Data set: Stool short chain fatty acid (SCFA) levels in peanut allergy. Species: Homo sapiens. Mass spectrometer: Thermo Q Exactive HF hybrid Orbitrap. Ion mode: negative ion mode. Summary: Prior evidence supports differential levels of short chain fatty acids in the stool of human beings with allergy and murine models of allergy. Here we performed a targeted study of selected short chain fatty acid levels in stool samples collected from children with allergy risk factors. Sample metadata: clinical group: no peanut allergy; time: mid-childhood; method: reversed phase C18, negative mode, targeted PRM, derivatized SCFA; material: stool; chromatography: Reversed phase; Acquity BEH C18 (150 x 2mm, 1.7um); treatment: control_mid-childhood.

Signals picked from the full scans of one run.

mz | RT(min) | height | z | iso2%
191.9300 | 8.34 | 6.4e3 | - | -
489.8716 | 8.34 | 6.2e3 | - | -
189.0528 | 8.34 | 5.0e3 | - | -
214.9484 | 8.35 | 5.5e3 | - | -
172.9819 | 8.35 | 5.3e3 | - | -
248.9188 | 8.35 | 1.1e4 | - | -
405.8768 | 8.35 | 8.4e3 | - | -
324.8591 | 8.35 | 6.3e3 | - | -
458.2054 | 8.36 | 9.8e3 | - | -
196.9464 | 8.36 | 8.8e3 | - | -
385.1160 | 8.36 | 7.6e3 | - | -
456.8621 | 8.36 | 5.9e3 | - | -
199.8989 | 8.36 | 8.6e3 | - | -
197.9227 | 8.36 | 8.2e3 | - | -
366.1867 | 8.36 | 7.3e3 | - | -
333.8954 | 8.36 | 5.6e3 | - | -
225.9155 | 8.37 | 6.3e3 | - | -
247.9238 | 8.37 | 1.9e4 | - | -
174.9981 | 8.37 | 7.1e3 | - | -
293.1259 | 8.37 | 6.9e3 | - | -
413.0890 | 8.38 | 9.4e3 | - | -
352.1748 | 8.39 | 3.2e4 | 1 | 33
401.1472 | 8.39 | 8.0e3 | - | -
259.1553 | 8.39 | 6.4e3 | - | -
229.0717 | 8.39 | 6.3e3 | - | -
194.9877 | 8.39 | 5.8e3 | - | -
317.1954 | 8.39 | 5.3e3 | - | -
442.2102 | 8.39 | 5.3e3 | - | -
384.1857 | 8.39 | 2.2e4 | - | -
415.0867 | 8.39 | 7.6e3 | - | -
227.0924 | 8.39 | 7.6e3 | - | -
447.9100 | 8.39 | 7.1e3 | - | -
380.9233 | 8.39 | 6.5e3 | - | -
315.1917 | 8.39 | 3.6e4 | - | -
307.8563 | 8.39 | 1.1e4 | - | -
199.8984 | 8.39 | 8.9e3 | - | -
378.1876 | 8.39 | 7.6e3 | - | -
441.8932 | 8.39 | 5.3e3 | - | -
236.9791 | 8.39 | 5.0e3 | - | -
385.9764 | 8.40 | 1.5e4 | - | -
368.1659 | 8.40 | 1.3e4 | - | -
334.8810 | 8.40 | 5.7e3 | - | -
166.9259 | 8.40 | 5.7e3 | - | -
216.9664 | 8.40 | 5.1e3 | - | -
377.1664 | 8.40 | 8.4e3 | - | -
427.1800 | 8.40 | 7.2e3 | - | -
319.1414 | 8.41 | 6.6e3 | - | -
445.1483 | 8.41 | 5.3e3 | - | -
272.9545 | 8.41 | 5.8e3 | - | -
338.0999 | 8.42 | 2.8e4 | - | -
329.0896 | 8.42 | 1.5e4 | - | -
238.0469 | 8.42 | 1.1e4 | - | -
185.0813 | 8.42 | 1.1e4 | - | -
485.1046 | 8.43 | 1.7e4 | 1 | -
246.9653 | 8.43 | 1.2e4 | - | -
365.1470 | 8.43 | 8.0e3 | - | -
453.0939 | 8.43 | 1.4e4 | - | -
455.0909 | 8.43 | 6.1e3 | - | -
480.1128 | 8.44 | 1.3e4 | - | -
324.1205 | 8.44 | 9.9e3 | - | -
389.1745 | 8.44 | 8.9e3 | - | -
248.8871 | 8.44 | 8.1e3 | - | -
339.9089 | 8.44 | 6.8e3 | - | -
191.9309 | 8.44 | 6.8e3 | - | -
355.8557 | 8.44 | 5.8e3 | - | -
183.9126 | 8.44 | 5.3e3 | - | -
385.1518 | 8.45 | 1.4e4 | - | -
196.9464 | 8.45 | 7.5e3 | - | -
300.9194 | 8.45 | 5.2e3 | - | -
375.8784 | 8.45 | 2.1e4 | - | -
150.9820 | 8.45 | 1.0e4 | - | -
344.9794 | 8.45 | 6.3e3 | - | -
336.8563 | 8.45 | 5.7e3 | - | -
389.8922 | 8.46 | 7.4e3 | - | -
496.1733 | 8.46 | 6.8e3 | - | -
468.8973 | 8.46 | 5.4e3 | - | -
334.8809 | 8.46 | 5.2e3 | - | -
164.8963 | 8.46 | 5.1e3 | - | -
266.9241 | 8.46 | 1.6e4 | - | -
223.2013 | 8.46 | 1.3e4 | - | -
265.8901 | 8.46 | 1.3e4 | - | -
458.2054 | 8.46 | 1.3e4 | - | -
469.9135 | 8.46 | 9.5e3 | - | -
208.0724 | 8.46 | 8.8e3 | - | -
452.3026 | 8.46 | 8.5e3 | - | -
351.9011 | 8.46 | 7.2e3 | - | -
368.0868 | 8.47 | 2.1e4 | - | -
414.0926 | 8.47 | 1.9e4 | - | -
188.9326 | 8.47 | 1.5e4 | - | -
280.0942 | 8.47 | 1.3e4 | - | -
352.0791 | 8.47 | 8.3e3 | - | -
450.1678 | 8.47 | 2.4e4 | 1 | -
489.8301 | 8.47 | 5.7e3 | - | -
433.8714 | 8.48 | 2.9e4 | - | -
223.9019 | 8.48 | 8.0e3 | - | -
222.8859 | 8.48 | 7.3e3 | - | -
234.0521 | 8.48 | 6.3e3 | - | -
347.1081 | 8.48 | 2.1e4 | - | -
214.9484 | 8.48 | 5.5e3 | - | -
460.8575 | 8.48 | 5.3e3 | - | -
205.9355 | 8.49 | 3.5e4 | - | -
270.9488 | 8.49 | 5.4e3 | - | -
373.1561 | 8.49 | 8.9e3 | - | -
164.8965 | 8.49 | 5.9e3 | - | -
442.2102 | 8.49 | 5.8e3 | - | -
422.9454 | 8.49 | 5.7e3 | - | -
236.9792 | 8.49 | 5.7e3 | - | -
386.2401 | 8.50 | 6.2e3 | - | -
207.9758 | 8.50 | 5.7e3 | - | -
227.9667 | 8.50 | 5.4e3 | - | -
346.1371 | 8.50 | 5.2e3 | - | -
171.0193 | 8.50 | 5.9e3 | - | -
166.9259 | 8.50 | 5.7e3 | - | -
345.8646 | 8.50 | 5.0e3 | - | -
370.1373 | 8.51 | 1.3e4 | - | -
241.8825 | 8.51 | 1.3e4 | - | -
343.1182 | 8.51 | 9.4e3 | - | -
174.9258 | 8.51 | 9.3e3 | - | -
331.9328 | 8.52 | 3.1e4 | - | -
199.9359 | 8.52 | 8.9e3 | - | -
182.9454 | 8.52 | 6.6e3 | - | -
239.1289 | 8.52 | 5.2e3 | - | -
154.0137 | 8.52 | 5.2e3 | - | -
294.1100 | 8.52 | 2.6e4 | 1 | -
174.9138 | 8.52 | 2.2e4 | - | -
395.9090 | 8.52 | 1.6e4 | - | -
180.9288 | 8.52 | 1.1e4 | - | -
442.1124 | 8.52 | 6.9e3 | - | -
301.9346 | 8.52 | 6.1e3 | - | -
207.8769 | 8.52 | 5.2e3 | - | -
237.9561 | 8.52 | 5.1e3 | - | -
252.1152 | 8.53 | 1.7e4 | - | -
298.1208 | 8.53 | 1.3e4 | - | -
235.8609 | 8.53 | 1.2e4 | - | -
174.9980 | 8.53 | 1.1e4 | - | -
235.9926 | 8.53 | 5.8e3 | - | -
357.1057 | 8.53 | 5.6e3 | - | -
388.8745 | 8.53 | 6.9e3 | - | -
315.1112 | 8.54 | 8.5e3 | - | -
433.8372 | 8.54 | 5.0e3 | - | -
199.8989 | 8.55 | 7.2e3 | - | -
301.0309 | 8.56 | 5.6e3 | - | -
217.8654 | 8.56 | 1.8e4 | - | -
470.1435 | 8.56 | 1.2e4 | - | -
176.8835 | 8.56 | 5.2e3 | - | -
320.1506 | 8.57 | 2.8e4 | 1 | -
190.9468 | 8.57 | 2.0e4 | - | -
205.8394 | 8.57 | 1.5e4 | - | -
392.8701 | 8.57 | 6.6e3 | - | -
310.1219 | 8.57 | 6.4e3 | - | -
164.8967 | 8.57 | 5.7e3 | - | -
316.8749 | 8.57 | 5.1e3 | - | -
215.8683 | 8.57 | 2.8e4 | - | -
207.8364 | 8.57 | 1.3e4 | - | -
173.1178 | 8.57 | 5.7e3 | - | -
204.9366 | 8.57 | 5.1e3 | - | -
219.9499 | 8.58 | 2.0e4 | - | -
282.9539 | 8.58 | 9.1e3 | - | -
157.0862 | 8.58 | 5.3e3 | - | -
416.8473 | 8.58 | 5.0e3 | - | -
174.9964 | 8.58 | 2.3e4 | - | -
181.0156 | 8.58 | 1.1e4 | - | -
171.9463 | 8.58 | 9.8e3 | - | -
156.8945 | 8.58 | 6.8e3 | - | -
460.1053 | 8.58 | 1.1e4 | - | -
272.9445 | 8.58 | 6.1e3 | - | -
196.0247 | 8.58 | 5.8e3 | - | -
458.1438 | 8.58 | 5.1e3 | - | -
213.1130 | 8.59 | 8.6e3 | - | -
250.9648 | 8.59 | 1.3e4 | - | -
415.8672 | 8.59 | 5.6e3 | - | -
235.9902 | 8.60 | 1.3e4 | - | -
404.8439 | 8.60 | 5.0e3 | - | -
222.9615 | 8.60 | 8.6e3 | - | -
267.8870 | 8.60 | 5.2e3 | - | -
276.9224 | 8.61 | 5.0e3 | - | -
290.0399 | 8.62 | 1.1e4 | - | -
166.0138 | 8.63 | 5.0e3 | - | -
215.0096 | 8.63 | 2.8e4 | - | -
290.8737 | 8.63 | 5.8e3 | - | -
198.9223 | 8.64 | 5.7e3 | - | -
223.2013 | 8.64 | 2.7e4 | - | -
174.9144 | 8.64 | 2.2e4 | - | -
483.9973 | 8.64 | 1.4e4 | 1 | 85
235.8618 | 8.64 | 1.3e4 | - | -
180.9294 | 8.64 | 1.1e4 | - | -
244.9396 | 8.64 | 7.7e3 | - | -
196.9465 | 8.64 | 7.2e3 | - | -
177.9516 | 8.64 | 6.1e3 | - | -
456.8622 | 8.64 | 5.9e3 | - | -
216.9370 | 8.64 | 5.5e3 | - | -
187.8731 | 8.64 | 5.2e3 | - | -
291.1893 | 8.64 | 5.2e3 | - | -
256.9208 | 8.64 | 5.1e3 | - | -
455.0940 | 8.65 | 3.6e4 | 1 | -
388.1035 | 8.65 | 1.7e4 | - | -
373.9055 | 8.65 | 9.1e3 | - | -
323.9096 | 8.65 | 8.0e3 | - | -
333.8952 | 8.65 | 7.4e3 | - | -
487.0028 | 8.65 | 6.6e3 | - | -
264.9095 | 8.65 | 6.2e3 | - | -
180.8125 | 8.65 | 5.4e3 | - | -
373.0907 | 8.65 | 2.9e4 | - | -
346.1371 | 8.65 | 2.6e4 | - | -
320.9040 | 8.65 | 9.0e3 | - | -
348.1342 | 8.65 | 8.5e3 | - | -
219.9230 | 8.65 | 6.3e3 | - | -
219.9311 | 8.65 | 6.2e3 | - | -
420.8602 | 8.65 | 5.2e3 | - | -
159.8931 | 8.65 | 5.2e3 | - | -
381.0880 | 8.65 | 2.5e4 | 1 | -
378.1480 | 8.65 | 1.8e4 | - | -
447.2219 | 8.65 | 1.7e4 | - | -
294.1100 | 8.65 | 8.4e3 | - | -
248.8908 | 8.65 | 5.4e3 | - | -
380.9232 | 8.65 | 5.2e3 | - | -
407.0512 | 8.66 | 6.1e3 | - | -
172.9820 | 8.66 | 5.9e3 | - | -
199.8990 | 8.66 | 7.4e3 | - | -
374.0941 | 8.66 | 6.3e3 | - | -
194.9663 | 8.66 | 5.6e3 | - | -
343.9064 | 8.67 | 2.5e4 | - | -
399.9203 | 8.67 | 1.3e4 | - | -
379.1088 | 8.67 | 6.5e3 | - | -
366.8879 | 8.67 | 5.7e3 | - | -
388.8917 | 8.67 | 9.4e3 | - | -
261.9200 | 8.67 | 6.2e3 | - | -
166.9259 | 8.68 | 6.3e3 | - | -
207.8776 | 8.68 | 5.7e3 | - | -
249.9050 | 8.68 | 5.0e3 | - | -
307.1415 | 8.68 | 2.0e4 | - | -
241.1324 | 8.68 | 1.3e4 | - | -
191.9313 | 8.68 | 7.6e3 | - | -
413.2011 | 8.69 | 5.4e3 | - | -
451.2708 | 8.69 | 1.5e4 | 1 | -
164.0458 | 8.69 | 6.3e3 | - | -
272.1296 | 8.69 | 2.7e4 | 1 | -
215.0096 | 8.69 | 2.2e4 | - | -
271.9021 | 8.69 | 5.1e3 | - | -
417.1172 | 8.70 | 1.2e4 | - | -
277.9144 | 8.70 | 1.2e4 | - | -
309.8568 | 8.70 | 1.1e4 | - | -
249.9193 | 8.70 | 7.6e3 | - | -
411.8553 | 8.70 | 5.9e3 | - | -
380.2024 | 8.71 | 6.2e3 | - | -
356.9412 | 8.71 | 8.0e3 | - | -
365.8893 | 8.71 | 7.4e3 | - | -
298.8876 | 8.71 | 6.6e3 | - | -
199.8989 | 8.72 | 7.3e3 | - | -
316.8749 | 8.72 | 6.0e3 | - | -
351.9011 | 8.72 | 5.9e3 | - | -
198.0929 | 8.72 | 2.6e4 | 1 | -
423.8435 | 8.72 | 5.6e3 | - | -
385.8804 | 8.72 | 5.3e3 | - | -
435.8945 | 8.72 | 5.3e3 | - | -
185.0063 | 8.72 | 5.0e3 | - | -
166.0138 | 8.73 | 5.7e3 | - | -
217.1635 | 8.73 | 1.6e4 | - | -
235.8613 | 8.73 | 1.3e4 | - | -
174.9978 | 8.73 | 1.2e4 | - | -
265.8512 | 8.73 | 9.0e3 | - | -
235.9924 | 8.73 | 6.9e3 | - | -
247.8867 | 8.73 | 5.5e3 | - | -
181.0172 | 8.73 | 5.3e3 | - | -
236.9791 | 8.73 | 5.1e3 | - | -
453.9270 | 8.74 | 5.2e3 | - | -
300.9323 | 8.74 | 5.0e3 | - | -
301.9185 | 8.75 | 2.2e4 | - | -
215.0096 | 8.75 | 1.7e4 | - | -
211.0973 | 8.75 | 1.2e4 | - | -
459.1642 | 8.75 | 9.2e3 | - | -
199.8989 | 8.75 | 6.5e3 | - | -
171.0194 | 8.75 | 5.6e3 | - | -
239.1289 | 8.75 | 5.1e3 | - | -
242.8755 | 8.76 | 7.7e3 | - | -
253.9552 | 8.77 | 2.0e4 | - | -
280.0942 | 8.77 | 2.0e4 | - | -
465.1283 | 8.77 | 1.2e4 | - | -
277.8770 | 8.77 | 8.9e3 | - | -
201.9320 | 8.77 | 8.6e3 | - | -
199.8984 | 8.77 | 8.1e3 | - | -
441.8931 | 8.77 | 5.3e3 | - | -
323.9386 | 8.77 | 5.2e3 | - | -
419.1077 | 8.77 | 5.0e3 | - | -
493.2249 | 8.77 | 2.7e4 | 1 | -
215.0096 | 8.77 | 2.0e4 | - | -
356.1119 | 8.77 | 1.3e4 | - | -
382.8619 | 8.77 | 6.6e3 | - | -
460.8575 | 8.77 | 5.4e3 | - | -
231.9555 | 8.77 | 5.1e3 | - | -
241.8921 | 8.78 | 6.3e3 | - | -
157.0862 | 8.78 | 5.0e3 | - | -
174.9141 | 8.78 | 2.3e4 | - | -
180.9291 | 8.78 | 1.1e4 | - | -
236.0677 | 8.78 | 1.0e4 | - | -
333.8951 | 8.79 | 7.3e3 | - | -
277.1845 | 8.79 | 5.2e3 | - | -
317.8925 | 8.79 | 5.0e3 | - | -
322.1160 | 8.80 | 3.6e4 | 1 | -
388.8742 | 8.80 | 5.9e3 | - | -
360.0899 | 8.80 | 6.1e3 | - | -
207.9184 | 8.80 | 5.6e3 | - | -
358.0929 | 8.81 | 2.2e4 | - | -
385.1119 | 8.81 | 1.7e4 | - | -
196.9215 | 8.81 | 1.1e4 | - | -
381.0880 | 8.81 | 5.5e3 | - | -
187.9413 | 8.81 | 1.2e4 | - | -
352.8726 | 8.81 | 5.7e3 | - | -
159.8931 | 8.81 | 5.0e3 | - | -
265.8757 | 8.82 | 2.0e4 | - | -
415.1015 | 8.82 | 1.4e4 | - | -
419.2420 | 8.83 | 2.5e4 | 1 | -
491.1851 | 8.83 | 2.0e4 | 1 | 31
268.2033 | 8.83 | 7.5e3 | - | -
457.1486 | 8.83 | 5.7e3 | - | -
455.2186 | 8.83 | 1.6e4 | 1 | 32
477.1907 | 8.83 | 1.0e4 | - | -
339.9121 | 8.83 | 8.8e3 | - | -
276.9221 | 8.83 | 5.6e3 | - | -
345.8646 | 8.83 | 5.1e3 | - | -
352.1156 | 8.84 | 6.0e3 | - | -
207.9841 | 8.84 | 5.2e3 | - | -
189.0528 | 8.84 | 5.4e3 | - | -
348.0954 | 8.85 | 6.2e3 | - | -
472.1593 | 8.86 | 2.3e4 | 1 | -
199.8991 | 8.86 | 9.4e3 | - | -
342.9479 | 8.86 | 8.0e3 | - | -
237.9076 | 8.86 | 5.4e3 | - | -
391.8973 | 8.86 | 5.2e3 | - | -
174.9962 | 8.86 | 2.2e4 | - | -
235.9900 | 8.86 | 1.2e4 | - | -
181.0155 | 8.86 | 1.0e4 | - | -
322.0725 | 8.86 | 7.0e3 | - | -
334.8809 | 8.86 | 6.1e3 | - | -
198.9222 | 8.86 | 5.7e3 | - | -
204.9366 | 8.86 | 5.0e3 | - | -
456.8796 | 8.86 | 5.3e3 | - | -
388.8743 | 8.87 | 6.4e3 | - | -
272.9445 | 8.87 | 5.5e3 | - | -
363.8764 | 8.87 | 5.0e3 | - | -
261.0994 | 8.88 | 5.1e3 | - | -
296.8906 | 8.88 | 8.5e3 | - | -
316.8749 | 8.88 | 5.2e3 | - | -
181.9734 | 8.89 | 1.7e4 | - | -
325.9014 | 8.89 | 1.3e4 | - | -
471.2032 | 8.89 | 6.5e3 | - | -
366.8878 | 8.89 | 5.8e3 | - | -
249.9050 | 8.89 | 5.5e3 | - | -
312.0665 | 8.89 | 6.7e3 | - | -
311.8522 | 8.89 | 6.1e3 | - | -
183.9126 | 8.89 | 5.2e3 | - | -
199.8990 | 8.90 | 8.9e3 | - | -
408.1069 | 8.90 | 9.5e3 | - | -
390.1678 | 8.90 | 5.7e3 | - | -
322.1412 | 8.91 | 2.6e4 | 1 | -
469.2272 | 8.91 | 7.9e3 | - | -
222.8858 | 8.91 | 6.4e3 | - | -
217.1635 | 8.91 | 2.4e4 | - | -
377.2187 | 8.92 | 6.9e3 | - | -
234.9342 | 8.92 | 6.4e3 | - | -
449.2552 | 8.93 | 5.1e3 | - | -
215.0096 | 8.94 | 2.2e4 | - | -
324.1729 | 8.94 | 1.9e4 | - | -
469.1096 | 8.94 | 1.7e4 | - | -
174.9143 | 8.94 | 2.2e4 | - | -
152.9246 | 8.94 | 7.9e3 | - | -
210.9368 | 8.94 | 6.6e3 | - | -
190.8879 | 8.94 | 6.1e3 | - | -
274.8859 | 8.94 | 5.7e3 | - | -
299.1493 | 8.94 | 5.6e3 | - | -
388.8743 | 8.94 | 5.5e3 | - | -
305.9179 | 8.94 | 1.2e4 | - | -
429.8600 | 8.94 | 9.5e3 | - | -
366.9312 | 8.94 | 7.5e3 | - | -
318.8752 | 8.94 | 7.3e3 | - | -
402.1189 | 8.94 | 5.3e3 | - | -
314.8743 | 8.95 | 1.6e4 | - | -
253.9037 | 8.95 | 6.2e3 | - | -
308.9074 | 8.96 | 5.1e3 | - | -
390.8750 | 8.96 | 1.3e4 | - | -
174.8866 | 8.96 | 1.7e4 | - | -
174.9977 | 8.96 | 1.6e4 | - | -
327.9743 | 8.96 | 1.5e4 | - | -
159.1019 | 8.96 | 9.1e3 | - | -
305.0987 | 8.96 | 8.6e3 | - | -
193.9317 | 8.96 | 7.0e3 | - | -
171.0194 | 8.96 | 5.4e3 | - | -
333.8956 | 8.96 | 5.3e3 | - | -
237.1108 | 8.97 | 2.6e4 | 1 | -
228.9028 | 8.97 | 8.9e3 | - | -
199.8989 | 8.97 | 7.8e3 | - | -
241.8921 | 8.97 | 5.5e3 | - | -
391.8973 | 8.97 | 5.1e3 | - | -
457.2041 | 8.97 | 1.1e4 | - | -
396.0730 | 8.97 | 8.1e3 | - | -
209.9210 | 8.97 | 7.4e3 | - | -
187.9340 | 8.97 | 6.7e3 | - | -
207.9184 | 8.97 | 6.1e3 | - | -
291.8840 | 8.98 | 2.0e4 | - | -
363.0059 | 8.98 | 1.5e4 | - | -
